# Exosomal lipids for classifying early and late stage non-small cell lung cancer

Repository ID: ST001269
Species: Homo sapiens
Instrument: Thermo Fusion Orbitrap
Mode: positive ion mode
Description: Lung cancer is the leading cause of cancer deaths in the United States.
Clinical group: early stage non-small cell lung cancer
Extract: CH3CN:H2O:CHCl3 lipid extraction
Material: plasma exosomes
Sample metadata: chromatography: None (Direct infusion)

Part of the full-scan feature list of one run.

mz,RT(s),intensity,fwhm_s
353.136,42,1.9e6,27
874.786,42,1.2e6,22
546.400,42,1.1e6,49
681.420,42,3.1e5,27
371.146,42,2.9e5,27
503.377,42,2.5e5,44
441.298,42,2.4e5,27
284.295,42,2.4e5,38
981.277,42,2.0e5,87
433.331,42,1.5e5,22
832.241,42,1.4e5,119
338.342,47,2.5e7,49
1205.330,47,1.7e5,60
308.243,58,1.6e5,221
1335.023,58,1.4e5,97
390.249,58,1.3e5,70
389.127,58,1.2e5,43
767.534,64,1.6e5,97
847.758,64,1.3e5,22
752.623,64,1.1e5,38
874.786,69,1.3e6,32
648.462,69,9.2e5,285
322.212,69,1.8e5,291
773.588,69,1.6e5,425
774.528,69,1.5e5,124
854.584,69,1.4e5,65
358.308,69,1.3e5,48
252.159,69,1.2e5,97
761.588,74,1.3e6,54
503.887,74,1.8e5,81
793.609,74,1.6e5,210
851.789,74,1.5e5,27
878.729,74,1.3e5,32
685.415,80,1.6e5,81
491.796,80,1.4e5,75
669.441,80,1.4e5,59
362.330,80,1.3e5,27
294.206,80,1.3e5,43
318.218,85,2.0e5,183
776.599,85,1.6e5,215
